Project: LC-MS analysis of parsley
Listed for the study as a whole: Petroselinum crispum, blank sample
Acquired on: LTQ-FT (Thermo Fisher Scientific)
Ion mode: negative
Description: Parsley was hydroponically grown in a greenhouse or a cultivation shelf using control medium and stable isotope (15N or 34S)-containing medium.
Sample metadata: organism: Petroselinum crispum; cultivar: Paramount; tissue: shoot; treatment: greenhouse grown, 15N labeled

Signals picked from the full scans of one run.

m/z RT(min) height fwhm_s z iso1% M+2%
1231.8537 56.55 1.1e5 11 1 24 -
1231.3467 56.59 9.8e6 19 1 67 25
679.2827 56.59 1.3e5 15 1 37 9
1295.4600 56.59 1.2e5 15 1 68 29
615.1884 56.59 1.1e5 24 - - -
615.1709 56.63 2.7e7 24 1 31 6
1231.2918 56.63 1.1e5 22 1 96 -
616.1610 56.66 1.1e5 11 1 26 -
1335.3603 56.66 1.1e5 15 1 64 27
1087.3113 56.70 8.1e5 17 1 55 22
469.1512 56.77 2.1e5 52 1 31 -
943.2686 56.77 9.4e4 15 1 55 15
1173.3055 56.80 8.1e6 11 1 60 20
471.1303 56.80 8.9e5 30 1 23 -
1029.2694 56.83 1.2e6 18 1 56 16
558.1227 56.83 1.1e5 16 - - -
1423.3609 56.87 1.1e5 9 2 156 -
959.3210 56.91 1.1e5 15 1 39 -
1116.2673 56.99 1.5e7 27 - - -
349.0935 56.99 1.7e5 33 1 24 -
557.1178 56.99 1.6e5 34 - - -
513.1402 57.02 6.1e6 33 1 24 2
1115.1942 57.02 1.8e5 26 1 40 25
1117.2255 57.02 9.8e4 31 - - -
1394.3386 57.06 5.0e5 24 2 158 -
1115.2165 57.06 4.5e5 20 - - -
1115.2638 57.09 2.6e7 27 - - -
557.1297 57.09 2.2e7 33 1 25 3
1117.2702 57.09 5.2e6 27 1 25 5
513.1317 57.09 1.7e5 24 - - -
1115.7708 57.13 1.9e5 22 1 42 7
557.1438 57.13 1.1e5 31 - - -
1116.2217 57.17 1.8e5 29 - - -
831.2343 57.49 3.1e5 17 1 37 9
925.4798 58.20 1.1e5 15 1 45 12
471.1292 58.58 8.8e5 20 1 21 2
943.2660 58.58 1.0e5 20 1 54 15
733.1966 58.71 8.9e5 17 1 32 6
689.2073 58.71 4.4e5 17 1 30 5
615.1709 59.26 6.7e5 21 1 29 4
933.3182 59.30 1.5e5 16 1 46 14
689.2079 59.43 1.2e5 18 1 29 5
1173.3075 59.74 9.7e4 89 1 58 19
981.3040 59.78 1.2e5 18 1 47 16
1116.2671 59.82 1.4e5 96 - - -
513.1398 59.87 6.2e5 26 1 26 -
557.1294 59.87 4.9e5 26 1 26 3
1029.2657 60.44 2.2e5 82 1 55 18
1115.2627 60.80 2.7e5 99 - - -
855.3854 61.87 1.1e5 14 1 36 10
1035.4843 63.42 1.0e5 25 1 48 11
927.4419 64.23 4.2e5 17 1 47 9
1005.4736 64.28 1.5e5 31 1 44 12
693.3321 65.54 3.2e5 17 1 30 5
649.1402 69.85 1.0e5 39 1 28 5
721.3638 72.05 1.1e6 20 1 36 8
675.3589 72.05 2.9e5 20 1 32 6
531.2805 73.28 6.4e5 19 1 23 2
485.2756 73.28 1.1e5 16 1 21 2
251.0712 73.61 2.4e6 26 1 9 1
251.0714 73.93 4.7e5 10 - - -
293.1758 74.01 1.3e5 8 - - -
293.1757 74.10 3.4e5 8 1 12 1
475.2594 74.88 1.1e5 21 1 20 2
727.2381 75.86 1.1e6 16 1 43 10
723.3792 76.33 2.3e5 17 1 34 6
563.3115 76.63 2.6e5 20 1 26 3
477.2748 78.32 4.4e5 22 1 21 2
699.3796 79.44 7.4e5 23 1 34 7
653.3746 79.44 2.6e5 20 1 31 5
477.2750 79.63 6.1e5 23 1 21 2
565.3272 80.51 5.5e5 23 1 26 3
559.3120 81.09 4.0e5 20 1 28 4
699.3797 81.33 1.0e5 20 1 29 6
565.3271 81.97 1.1e6 22 1 28 4
505.3066 81.97 1.1e5 22 1 24 2
485.2826 82.19 9.5e4 129 1 27 -
709.2278 82.32 1.0e5 19 1 36 8
431.2434 83.11 1.2e6 26 1 23 2
453.2749 83.50 7.4e5 24 1 19 1
431.2436 83.91 2.0e5 29 1 23 2
541.3272 86.99 9.7e5 31 1 26 3
481.3067 86.99 1.0e5 31 1 20 2
869.4891 91.92 1.2e5 54 1 46 10
915.4941 92.02 1.2e5 48 1 46 12
679.4057 95.20 8.7e5 43 1 39 9
725.4116 95.34 5.5e5 28 1 40 9
737.4110 95.87 2.6e5 23 1 42 8
919.5202 99.44 1.6e5 25 1 53 14
821.4687 100.14 1.9e5 13 1 46 9
707.4372 100.65 2.4e5 20 1 38 6
753.4422 100.69 3.5e5 20 1 42 8
765.4430 100.90 1.1e5 18 1 38 7
807.4899 101.62 2.0e5 13 1 42 9
953.5466 104.44 4.1e5 21 1 52 14
